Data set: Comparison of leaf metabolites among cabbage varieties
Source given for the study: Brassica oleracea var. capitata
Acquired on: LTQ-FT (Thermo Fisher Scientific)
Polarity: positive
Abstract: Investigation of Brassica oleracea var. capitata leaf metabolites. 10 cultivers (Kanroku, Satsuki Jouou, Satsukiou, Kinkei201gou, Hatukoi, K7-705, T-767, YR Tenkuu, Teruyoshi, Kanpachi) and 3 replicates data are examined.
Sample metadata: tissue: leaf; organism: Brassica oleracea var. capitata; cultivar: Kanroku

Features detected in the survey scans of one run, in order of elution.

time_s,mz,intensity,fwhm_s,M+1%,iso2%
2428,1018.020,2.4e4,12,73,-
2428,1123.717,2.3e4,90,-,-
2428,847.428,2.1e4,8,-,-
2428,1495.751,1.8e4,123,-,-
2430,460.269,3.0e4,13,-,-
2430,790.202,2.8e4,13,33,78
2430,1101.631,1.8e4,18,-,-
2430,437.194,1.7e4,10,-,-
2430,499.280,1.1e4,7,-,-
2431,794.236,3.7e4,12,-,-
2431,531.274,3.5e4,8,49,-
2431,846.396,3.2e4,12,57,-
2431,433.235,1.9e4,10,-,-
2431,380.037,1.9e4,19,-,-
2431,453.167,1.8e4,12,-,-
2433,446.253,5.1e4,13,-,-
2433,1017.517,2.5e4,8,70,-
2433,846.424,2.4e4,8,-,-
2433,532.299,1.4e4,15,-,-
2433,432.216,1.3e4,8,-,-
2433,376.021,1.3e4,40,-,-
2433,1023.419,1.1e4,10,-,-
2433,790.264,1.0e4,8,-,-
2435,266.232,3.8e4,22,-,-
2435,389.111,1.5e4,42,-,-
2435,709.497,6.7e3,26,-,-
2436,376.311,8.0e3,13,-,-
2438,631.397,2.5e4,118,-,-
2438,695.435,6.5e3,24,-,-
2440,266.232,3.3e4,12,-,-
2440,382.029,2.3e4,14,-,-
2440,249.206,1.4e4,10,-,-
2440,612.288,1.2e4,26,-,-
2440,609.236,1.1e4,100,-,-
2441,599.409,3.1e4,11,-,-
2441,810.955,9.1e3,70,-,-
2441,1120.650,6.8e3,14,-,-
2441,618.376,6.6e3,14,-,-
2445,309.997,1.9e4,29,-,-
2445,836.537,1.7e4,41,-,-
2445,224.185,1.0e4,20,-,-
2445,1124.756,7.0e3,16,-,-
2447,612.208,9.8e3,31,-,-
2447,839.500,9.0e3,16,-,-
2449,249.206,1.6e4,12,-,-
2450,811.402,2.9e4,49,-,-
2450,380.037,2.1e4,14,-,-
2450,1124.722,1.7e4,51,-,-
2450,376.022,1.3e4,16,-,-
2450,640.286,9.3e3,27,-,-
2450,235.186,8.3e3,16,-,-
2452,609.291,4.7e4,45,-,-
2452,382.029,2.3e4,14,-,-
2452,339.345,1.9e4,30,-,-
2454,285.334,1.4e4,11,-,-
2454,284.326,1.1e4,7,-,-
2454,378.018,8.6e3,57,-,-
2456,308.000,2.3e4,40,-,-
2456,609.411,8.4e3,20,-,-
2457,664.463,1.1e4,28,-,-
2457,235.165,7.7e3,9,-,-
2457,810.342,6.2e3,14,-,-
2459,309.997,1.7e4,11,-,-
2459,833.500,1.2e4,18,-,-
2459,359.261,8.4e3,13,-,-
2461,610.306,1.3e4,85,-,-
2463,253.086,2.9e4,46,-,-
2463,380.039,1.7e4,16,-,-
2463,537.149,1.3e4,7,-,-
2463,552.355,1.2e4,16,-,-
2463,851.546,9.8e3,16,-,-
2463,758.568,8.8e3,30,-,-
2465,669.448,9.3e3,46,-,-
2465,835.518,7.5e3,29,-,-
2466,463.130,2.2e4,81,-,-
2466,377.046,1.2e4,36,-,-
2466,1218.774,1.1e4,26,-,-
2466,608.267,9.9e3,25,-,-
2468,266.232,3.4e4,21,-,-
2468,315.093,1.7e4,30,-,-
2468,345.282,1.4e4,37,-,-
2468,726.377,1.0e4,44,-,-
2468,611.264,9.7e3,36,-,-
2470,839.498,1.3e4,25,-,-
2470,376.022,1.0e4,21,-,-
2470,1124.753,8.4e3,11,-,-
2472,469.353,5.1e4,16,-,-
2472,309.997,2.1e4,9,-,-
2472,1119.651,1.6e4,93,-,-
2472,541.615,1.4e4,41,-,-
2472,612.288,9.7e3,16,-,-
2472,707.431,6.9e3,13,-,-
2472,811.876,6.5e3,25,-,-
2472,818.394,6.3e3,19,-,-
2474,381.035,3.6e4,18,-,-
2474,308.000,2.5e4,32,-,-
2474,1102.618,1.0e4,51,-,-
2474,249.206,1.0e4,7,-,-
2474,812.420,9.8e3,23,-,-
2474,727.330,8.2e3,12,-,-
2474,710.472,6.7e3,10,-,-
2475,701.475,9.7e3,32,-,-
2475,469.338,7.0e3,73,-,-
2477,327.271,1.7e4,34,-,-
2477,454.279,1.5e4,12,-,-
2477,726.345,1.1e4,46,54,-
2477,379.045,8.8e3,10,-,-
2479,309.997,2.3e4,21,-,-
2479,454.287,2.0e4,12,-,-
2479,377.032,1.8e4,71,-,-
2479,249.206,1.5e4,18,-,-
2480,339.345,2.3e4,41,-,-
2480,389.111,1.3e4,38,-,-
2480,696.468,1.2e4,39,-,-
2482,341.250,1.3e4,39,-,-
2482,707.480,7.7e3,10,-,-
2484,834.504,9.7e3,9,-,-
2484,343.266,6.3e3,14,-,-
2486,811.920,2.9e4,180,-,-
2488,380.038,2.2e4,14,-,-
2488,253.086,2.1e4,13,-,-
2488,694.452,1.2e4,28,-,-
2488,664.463,1.1e4,23,-,-
2488,545.943,1.1e4,65,-,-
2488,376.022,1.0e4,32,-,-
2488,198.185,7.7e3,15,-,-
2489,810.956,9.0e3,21,-,-
2491,381.035,4.1e4,32,-,-
2491,358.368,2.9e4,9,-,-
2491,383.367,1.9e4,65,-,-
2491,540.603,1.3e4,16,-,-
2491,612.207,1.2e4,53,-,-
2491,728.366,1.1e4,34,-,-
2491,338.334,1.1e4,39,-,-
2491,721.444,1.0e4,16,-,-
2491,715.454,6.5e3,9,-,-
2493,612.289,9.7e3,14,-,-
2493,617.382,7.1e3,13,-,-
2493,726.472,6.4e3,28,-,-
2495,249.206,1.5e4,26,-,-
2495,608.267,1.2e4,13,-,-
2497,379.029,1.5e4,233,-,-
2497,609.413,1.0e4,39,-,-
2497,540.957,9.5e3,20,-,-
2497,626.278,7.6e3,14,-,-
2498,818.412,2.1e4,27,-,-
2498,852.562,1.5e4,11,-,-
2498,1124.753,9.4e3,20,-,-
2498,833.500,9.2e3,39,-,-
2500,382.029,2.9e4,46,-,-
2502,266.232,3.8e4,55,-,-
2502,381.027,7.4e3,19,-,-
2504,309.997,2.1e4,28,-,-
2506,811.402,2.1e4,21,-,-
2507,597.487,1.7e4,105,-,-
2507,835.519,1.2e4,48,-,-
2507,709.466,1.1e4,10,-,-
2507,812.420,1.1e4,17,-,-
2507,834.505,7.4e3,7,-,-
2509,376.287,8.8e3,19,-,-
2509,378.018,8.3e3,16,-,-
2511,778.539,4.3e4,139,-,-
2511,641.270,1.5e4,83,-,-
2511,540.928,1.0e4,89,-,-
2512,308.000,2.9e4,44,-,-
2512,591.498,1.0e4,19,-,-
2512,1134.746,1.0e4,44,-,-
2514,381.035,3.8e4,9,-,-
2514,339.345,2.1e4,28,-,-
2516,382.029,2.9e4,21,-,-
2516,1118.764,1.5e4,30,-,-
2516,726.390,6.9e3,22,-,-
2517,380.022,2.5e4,597,-,-
2517,778.500,1.1e4,119,-,-
2517,715.455,9.9e3,32,-,-
2517,1139.570,7.8e3,18,-,-
2517,540.623,7.1e3,23,-,-
2519,315.093,1.6e4,26,-,-
2519,1104.708,1.5e4,14,-,-
2519,696.468,1.3e4,37,-,-
2521,249.206,1.7e4,13,-,-
2521,810.938,1.1e4,96,-,-
2521,712.492,1.1e4,30,-,-
2521,711.488,8.7e3,20,-,-
2523,664.464,8.2e3,16,-,-
2523,725.476,7.2e3,16,-,-
2525,381.035,3.5e4,9,-,-
2525,381.026,6.2e3,20,-,-
2527,382.029,2.5e4,13,-,-
2527,309.997,2.0e4,11,-,-
2527,249.206,1.4e4,14,-,-
2527,609.238,1.4e4,22,-,-
2527,833.501,1.2e4,13,-,-
2527,235.192,6.6e3,14,-,-
2528,551.351,3.4e4,36,-,-
2528,1101.616,2.0e4,174,-,-
2530,463.130,2.1e4,73,-,-
2530,545.943,1.1e4,13,-,-
2530,1120.658,9.5e3,13,-,-
2530,709.497,8.5e3,41,-,-
